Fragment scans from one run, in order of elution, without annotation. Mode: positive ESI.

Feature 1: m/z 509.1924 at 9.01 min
• MZ=96.0898|INT=305
• MZ=199.1485|INT=353
• MZ=215.0647|INT=341
• MZ=251.0640|INT=766
• MZ=265.0822|INT=5580
• MZ=266.0830|INT=790
• MZ=266.1523|INT=287
• MZ=267.0945|INT=778
• MZ=273.0788|INT=299
• MZ=281.0775|INT=2883
• MZ=282.0860|INT=592
• MZ=282.1606|INT=371
• MZ=283.0971|INT=281
• MZ=299.0928|INT=365
• MZ=301.1018|INT=323
• MZ=347.0419|INT=365
• MZ=507.1779|INT=3117
• MZ=509.1906|INT=9999

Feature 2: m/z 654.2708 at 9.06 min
• MZ=183.0789|INT=696
• MZ=217.1218|INT=554
• MZ=227.0320|INT=588
• MZ=267.0570|INT=1322
• MZ=280.0606|INT=821
• MZ=281.0783|INT=1843
• MZ=284.0532|INT=884
• MZ=292.0958|INT=542
• MZ=310.1091|INT=5102
• MZ=311.1119|INT=1005
• MZ=338.1038|INT=8852
• MZ=339.1038|INT=1981
• MZ=461.2271|INT=1517
• MZ=554.2181|INT=2693
• MZ=555.2285|INT=646
• MZ=570.2095|INT=1360
• MZ=572.2382|INT=592
• MZ=654.2698|INT=9999

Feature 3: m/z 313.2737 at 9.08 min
• MZ=83.0830|INT=566
• MZ=159.0497|INT=566
• MZ=160.0465|INT=530
• MZ=183.0819|INT=813
• MZ=201.0521|INT=694
• MZ=213.0559|INT=639
• MZ=215.0319|INT=2329
• MZ=229.0511|INT=1589
• MZ=243.1033|INT=630
• MZ=257.0819|INT=5058
• MZ=258.0722|INT=1233
• MZ=259.0895|INT=977
• MZ=271.0954|INT=1891
• MZ=284.0647|INT=867
• MZ=286.0677|INT=1946
• MZ=297.0899|INT=767
• MZ=303.0577|INT=657
• MZ=313.2713|INT=9999

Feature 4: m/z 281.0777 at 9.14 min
• MZ=95.0831|INT=591
• MZ=98.9596|INT=591
• MZ=105.0721|INT=629
• MZ=123.0789|INT=591
• MZ=147.1172|INT=758
• MZ=157.0182|INT=518
• MZ=175.0380|INT=629
• MZ=185.0131|INT=573
• MZ=225.0405|INT=518
• MZ=227.0961|INT=776
• MZ=229.0883|INT=1793
• MZ=232.0845|INT=906
• MZ=241.1275|INT=795
• MZ=252.1237|INT=739
• MZ=265.2547|INT=1811
• MZ=268.0431|INT=554
• MZ=272.0684|INT=591
• MZ=281.0801|INT=9999

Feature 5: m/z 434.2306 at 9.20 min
• MZ=121.1008|INT=1405
• MZ=146.0616|INT=2060
• MZ=174.0515|INT=1382
• MZ=186.0523|INT=2622
• MZ=187.0569|INT=1405
• MZ=203.1789|INT=5854
• MZ=242.1176|INT=3442
• MZ=259.1035|INT=1733
• MZ=264.0988|INT=1662
• MZ=326.1057|INT=1451
• MZ=334.1417|INT=1499
• MZ=342.1375|INT=5224
• MZ=343.1385|INT=2131
• MZ=351.1453|INT=1943
• MZ=366.1697|INT=9086
• MZ=367.1714|INT=3982
• MZ=382.1638|INT=1545
• MZ=434.2363|INT=9999

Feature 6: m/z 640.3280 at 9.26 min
• MZ=121.0284|INT=2934
• MZ=150.0554|INT=1979
• MZ=161.1338|INT=730
• MZ=166.0502|INT=9643
• MZ=167.0539|INT=1409
• MZ=175.0390|INT=1471
• MZ=187.0389|INT=833
• MZ=203.0706|INT=7778
• MZ=204.0721|INT=1471
• MZ=257.0819|INT=973
• MZ=271.0972|INT=732
• MZ=313.1438|INT=3405
• MZ=314.1494|INT=743
• MZ=328.1913|INT=1366
• MZ=381.2061|INT=1015
• MZ=396.2549|INT=9999
• MZ=397.2545|INT=3200
• MZ=640.3275|INT=7616

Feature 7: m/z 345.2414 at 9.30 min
• MZ=81.0304|INT=1246
• MZ=81.0722|INT=246
• MZ=91.0541|INT=236
• MZ=107.0807|INT=266
• MZ=121.1005|INT=507
• MZ=125.0568|INT=1009
• MZ=163.1519|INT=222
• MZ=183.1141|INT=876
• MZ=243.1725|INT=2048
• MZ=244.1826|INT=655
• MZ=245.0846|INT=345
• MZ=299.0934|INT=340
• MZ=308.1075|INT=709
• MZ=309.1063|INT=290
• MZ=317.1089|INT=310
• MZ=327.1887|INT=251
• MZ=343.2281|INT=4785
• MZ=345.2428|INT=9999

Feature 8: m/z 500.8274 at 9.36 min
• MZ=189.0548|INT=200
• MZ=218.1180|INT=157
• MZ=257.0821|INT=146
• MZ=297.6979|INT=182
• MZ=302.6911|INT=182
• MZ=373.7439|INT=357
• MZ=374.2466|INT=202
• MZ=378.7326|INT=152
• MZ=401.7744|INT=175
• MZ=430.2914|INT=320
• MZ=430.7910|INT=200
• MZ=431.2870|INT=168
• MZ=486.8306|INT=279
• MZ=487.3312|INT=284
• MZ=487.8283|INT=226
• MZ=491.8213|INT=251
• MZ=498.3925|INT=646
• MZ=500.8283|INT=9999

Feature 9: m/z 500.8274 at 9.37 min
• MZ=125.0959|INT=188
• MZ=145.1003|INT=228
• MZ=173.1335|INT=201
• MZ=259.0973|INT=196
• MZ=275.1609|INT=201
• MZ=297.2577|INT=239
• MZ=317.2055|INT=511
• MZ=373.7468|INT=649
• MZ=374.2448|INT=200
• MZ=396.2521|INT=208
• MZ=401.7796|INT=274
• MZ=430.2882|INT=753
• MZ=435.2757|INT=209
• MZ=486.8340|INT=630
• MZ=491.8211|INT=281
• MZ=498.3286|INT=266
• MZ=498.3951|INT=4116
• MZ=500.8282|INT=9999

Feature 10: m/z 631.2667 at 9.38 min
• MZ=121.0299|INT=983
• MZ=166.0506|INT=604
• MZ=189.0530|INT=513
• MZ=319.0921|INT=906
• MZ=334.1145|INT=4140
• MZ=335.1239|INT=2888
• MZ=336.1293|INT=543
• MZ=396.2442|INT=359
• MZ=403.1882|INT=9999
• MZ=404.1910|INT=2863
• MZ=405.1967|INT=355
• MZ=500.8327|INT=698
• MZ=501.3301|INT=879
• MZ=610.3533|INT=399
• MZ=611.3526|INT=359
• MZ=628.3632|INT=456
• MZ=629.3774|INT=386
• MZ=629.4985|INT=413

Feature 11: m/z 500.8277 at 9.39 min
• MZ=85.0629|INT=242
• MZ=135.1165|INT=368
• MZ=145.1021|INT=201
• MZ=147.1156|INT=309
• MZ=159.1141|INT=244
• MZ=161.1312|INT=551
• MZ=173.1314|INT=461
• MZ=175.1499|INT=347
• MZ=187.1484|INT=452
• MZ=201.1592|INT=214
• MZ=225.1663|INT=306
• MZ=259.0986|INT=294
• MZ=325.2898|INT=227
• MZ=338.2860|INT=208
• MZ=439.3652|INT=204
• MZ=498.3959|INT=9999
• MZ=499.2814|INT=343
• MZ=500.8270|INT=3352

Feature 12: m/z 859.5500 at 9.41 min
• MZ=250.1554|INT=633
• MZ=265.0877|INT=2279
• MZ=313.1449|INT=663
• MZ=334.1189|INT=2467
• MZ=335.1212|INT=1767
• MZ=401.2653|INT=1418
• MZ=402.2617|INT=669
• MZ=403.1894|INT=9999
• MZ=404.1913|INT=2912
• MZ=405.1995|INT=532
• MZ=476.2796|INT=998
• MZ=477.2785|INT=831
• MZ=479.3511|INT=4421
• MZ=480.3501|INT=1160
• MZ=481.3669|INT=1033
• MZ=483.2455|INT=881
• MZ=484.2627|INT=542
• MZ=857.4885|INT=577

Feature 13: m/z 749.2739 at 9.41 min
• MZ=243.1068|INT=228
• MZ=257.0786|INT=195
• MZ=265.0842|INT=4516
• MZ=266.0897|INT=665
• MZ=281.0683|INT=441
• MZ=284.0861|INT=259
• MZ=296.0937|INT=366
• MZ=313.1421|INT=553
• MZ=314.1383|INT=202
• MZ=369.1312|INT=386
• MZ=397.1374|INT=222
• MZ=507.1777|INT=7978
• MZ=508.1798|INT=2541
• MZ=509.1854|INT=226
• MZ=509.2407|INT=252
• MZ=674.2315|INT=222
• MZ=747.3826|INT=189
• MZ=749.2730|INT=9999

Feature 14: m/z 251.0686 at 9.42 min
• MZ=110.9775|INT=1454
• MZ=166.0866|INT=1020
• MZ=171.0334|INT=1148
• MZ=179.0683|INT=1046
• MZ=181.0880|INT=4082
• MZ=182.0942|INT=2193
• MZ=189.0488|INT=1377
• MZ=195.0622|INT=1071
• MZ=195.1044|INT=2575
• MZ=196.1141|INT=7626
• MZ=203.0624|INT=1556
• MZ=210.1289|INT=1454
• MZ=218.1224|INT=2092
• MZ=225.1492|INT=1250
• MZ=227.1262|INT=1148
• MZ=234.1272|INT=1938
• MZ=235.1357|INT=1734
• MZ=251.0703|INT=9999

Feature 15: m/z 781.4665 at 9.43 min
• MZ=229.0876|INT=649
• MZ=334.1184|INT=1199
• MZ=335.1255|INT=561
• MZ=401.2682|INT=9999
• MZ=402.2706|INT=2025
• MZ=403.1884|INT=2605
• MZ=403.2718|INT=311
• MZ=404.1928|INT=523

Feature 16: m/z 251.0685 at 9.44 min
• MZ=115.9625|INT=1268
• MZ=146.0582|INT=755
• MZ=147.0937|INT=1088
• MZ=169.1031|INT=846
• MZ=176.1483|INT=967
• MZ=181.0882|INT=5439
• MZ=182.0915|INT=785
• MZ=195.0654|INT=1088
• MZ=196.1159|INT=906
• MZ=197.1250|INT=1027
• MZ=204.1111|INT=1268
• MZ=218.1249|INT=3745
• MZ=218.8182|INT=1088
• MZ=232.1353|INT=785
• MZ=234.1266|INT=1481
• MZ=235.1343|INT=1450
• MZ=248.1381|INT=755
• MZ=251.0723|INT=9999

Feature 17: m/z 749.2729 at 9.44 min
• MZ=189.0555|INT=276
• MZ=229.0883|INT=219
• MZ=265.0847|INT=7240
• MZ=266.0876|INT=434
• MZ=311.0984|INT=287
• MZ=313.1508|INT=260
• MZ=430.2137|INT=212
• MZ=503.2675|INT=208
• MZ=507.1798|INT=9408
• MZ=508.1830|INT=3130
• MZ=509.1846|INT=357
• MZ=569.5014|INT=258
• MZ=747.3153|INT=294
• MZ=747.4827|INT=217
• MZ=749.2715|INT=9999

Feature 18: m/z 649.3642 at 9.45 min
• MZ=105.0335|INT=3354
• MZ=106.0369|INT=367
• MZ=254.1184|INT=9999
• MZ=255.1206|INT=1675
• MZ=256.1288|INT=227
• MZ=310.1066|INT=693
• MZ=338.1047|INT=497
• MZ=339.1059|INT=211
• MZ=340.1213|INT=406
• MZ=396.2506|INT=594
• MZ=397.2530|INT=207
• MZ=402.1839|INT=343
• MZ=403.1890|INT=1788
• MZ=404.1934|INT=285
• MZ=647.2633|INT=2213
• MZ=649.3672|INT=456

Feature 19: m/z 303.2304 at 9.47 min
• MZ=93.0693|INT=5770
• MZ=95.0120|INT=4742
• MZ=109.1042|INT=4871
• MZ=119.0105|INT=5000
• MZ=130.0652|INT=4487
• MZ=203.1850|INT=5770
• MZ=227.0567|INT=5254
• MZ=232.0954|INT=5128
• MZ=245.1176|INT=6924
• MZ=250.0993|INT=6153
• MZ=261.0036|INT=5000
• MZ=269.0683|INT=9999
• MZ=272.0709|INT=7691
• MZ=283.1433|INT=5000
• MZ=287.0781|INT=8845
• MZ=288.0941|INT=6408
• MZ=290.0057|INT=5254
• MZ=290.0827|INT=8716

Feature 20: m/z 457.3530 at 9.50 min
• MZ=91.0562|INT=472
• MZ=95.0856|INT=550
• MZ=127.1218|INT=296
• MZ=161.1347|INT=338
• MZ=166.0508|INT=648
• MZ=167.0765|INT=289
• MZ=171.1065|INT=310
• MZ=175.0387|INT=458
• MZ=189.0607|INT=331
• MZ=215.1805|INT=324
• MZ=225.1646|INT=324
• MZ=229.0871|INT=9999
• MZ=230.0901|INT=1015
• MZ=232.0897|INT=289
• MZ=276.1602|INT=289
• MZ=437.3474|INT=289
• MZ=455.3080|INT=768
• MZ=457.3506|INT=4411

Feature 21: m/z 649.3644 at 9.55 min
• MZ=105.0341|INT=2353
• MZ=106.0379|INT=248
• MZ=166.0510|INT=276
• MZ=243.1009|INT=427
• MZ=254.1179|INT=9999
• MZ=255.1210|INT=1601
• MZ=338.1020|INT=335
• MZ=396.2569|INT=509
• MZ=397.2575|INT=264
• MZ=649.3596|INT=359

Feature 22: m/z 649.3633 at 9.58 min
• MZ=105.0348|INT=1694
• MZ=106.0344|INT=900
• MZ=121.0267|INT=1800
• MZ=163.1524|INT=912
• MZ=178.0931|INT=948
• MZ=229.0850|INT=936
• MZ=254.1190|INT=9999
• MZ=255.1208|INT=3127
• MZ=267.0557|INT=900
• MZ=284.0530|INT=1991
• MZ=310.0702|INT=841
• MZ=310.1081|INT=3921
• MZ=311.1057|INT=1114
• MZ=324.0951|INT=1315
• MZ=325.2735|INT=1730
• MZ=338.1006|INT=3376
• MZ=339.1067|INT=3637
• MZ=340.1205|INT=3044

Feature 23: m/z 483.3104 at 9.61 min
• MZ=119.0860|INT=500
• MZ=133.0612|INT=414
• MZ=177.0527|INT=2069
• MZ=189.0544|INT=2273
• MZ=190.0604|INT=484
• MZ=207.0663|INT=656
• MZ=213.0533|INT=586
• MZ=245.1160|INT=5893
• MZ=246.1197|INT=637
• MZ=259.0989|INT=586
• MZ=263.1249|INT=445
• MZ=397.3082|INT=543
• MZ=465.3015|INT=3027
• MZ=466.3041|INT=621
• MZ=467.3029|INT=484
• MZ=480.3547|INT=2245
• MZ=481.3077|INT=652
• MZ=481.3658|INT=9999

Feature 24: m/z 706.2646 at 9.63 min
• MZ=121.0257|INT=825
• MZ=203.0696|INT=811
• MZ=233.0805|INT=1322
• MZ=256.0644|INT=798
• MZ=258.0783|INT=1186
• MZ=286.0711|INT=6284
• MZ=287.0785|INT=1922
• MZ=298.0730|INT=954
• MZ=299.0770|INT=914
• MZ=312.0858|INT=3225
• MZ=313.0903|INT=1084
• MZ=326.1385|INT=3667
• MZ=339.1094|INT=1786
• MZ=340.1118|INT=1697
• MZ=354.1341|INT=8017
• MZ=355.1390|INT=2541
• MZ=703.4708|INT=968
• MZ=706.2670|INT=9999

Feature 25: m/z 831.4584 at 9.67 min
• MZ=427.2248|INT=9999
• MZ=428.2281|INT=2971
• MZ=429.2319|INT=463
• MZ=827.5133|INT=573
• MZ=828.5178|INT=427
• MZ=829.5066|INT=1831

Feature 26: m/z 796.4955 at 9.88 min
• MZ=338.0986|INT=245
• MZ=410.7527|INT=355
• MZ=524.3373|INT=216
• MZ=580.3795|INT=285
• MZ=594.3787|INT=9999
• MZ=594.8796|INT=6796
• MZ=595.3818|INT=3591
• MZ=595.8825|INT=890
• MZ=596.3794|INT=708
• MZ=597.3891|INT=250
• MZ=597.8867|INT=204

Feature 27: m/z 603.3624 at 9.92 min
• MZ=86.0959|INT=717
• MZ=120.0779|INT=344
• MZ=239.0684|INT=256
• MZ=257.0836|INT=243
• MZ=313.1454|INT=248
• MZ=368.1813|INT=619
• MZ=369.1850|INT=235
• MZ=379.2616|INT=219
• MZ=402.1696|INT=229
• MZ=465.2352|INT=309
• MZ=467.2341|INT=299
• MZ=481.2712|INT=461
• MZ=482.2689|INT=381
• MZ=483.2676|INT=557
• MZ=509.2618|INT=376
• MZ=578.3130|INT=251
• MZ=601.8600|INT=1482
• MZ=603.3625|INT=9999

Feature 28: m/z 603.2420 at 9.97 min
• MZ=125.0568|INT=425
• MZ=126.0582|INT=284
• MZ=227.0307|INT=4067
• MZ=228.0337|INT=674
• MZ=229.0397|INT=249
• MZ=229.0901|INT=301
• MZ=243.1726|INT=356
• MZ=250.1586|INT=245
• MZ=265.0822|INT=749
• MZ=273.0263|INT=314
• MZ=345.2430|INT=1324
• MZ=346.2479|INT=428
• MZ=349.1422|INT=317
• MZ=379.2665|INT=559
• MZ=395.2626|INT=317
• MZ=513.2347|INT=386
• MZ=515.2471|INT=389
• MZ=603.2435|INT=9999

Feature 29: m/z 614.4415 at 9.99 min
• MZ=83.0469|INT=909
• MZ=121.1022|INT=1125
• MZ=133.1043|INT=1673
• MZ=150.0538|INT=1010
• MZ=217.1570|INT=1097
• MZ=218.1277|INT=895
• MZ=229.0896|INT=1991
• MZ=259.1022|INT=1053
• MZ=356.0782|INT=1039
• MZ=386.1216|INT=967
• MZ=396.2497|INT=2439
• MZ=397.2617|INT=909
• MZ=435.3241|INT=995
• MZ=611.3730|INT=2973
• MZ=611.8670|INT=4919
• MZ=612.3259|INT=1025
• MZ=612.3557|INT=1169
• MZ=614.4420|INT=9999

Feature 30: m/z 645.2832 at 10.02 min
• MZ=159.1153|INT=609
• MZ=215.0683|INT=596
• MZ=265.0826|INT=7343
• MZ=266.0865|INT=1482
• MZ=291.0650|INT=1462
• MZ=331.1326|INT=596
• MZ=334.1182|INT=999
• MZ=335.1359|INT=840
• MZ=338.0978|INT=787
• MZ=366.1053|INT=589
• MZ=403.1840|INT=754
• MZ=403.2824|INT=4731
• MZ=404.2851|INT=1396
• MZ=533.1573|INT=649
• MZ=576.2147|INT=1085
• MZ=577.2155|INT=2389
• MZ=578.2209|INT=1694
• MZ=645.2825|INT=9999

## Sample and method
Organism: Citrus sinensis
MS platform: maXis 4G
Study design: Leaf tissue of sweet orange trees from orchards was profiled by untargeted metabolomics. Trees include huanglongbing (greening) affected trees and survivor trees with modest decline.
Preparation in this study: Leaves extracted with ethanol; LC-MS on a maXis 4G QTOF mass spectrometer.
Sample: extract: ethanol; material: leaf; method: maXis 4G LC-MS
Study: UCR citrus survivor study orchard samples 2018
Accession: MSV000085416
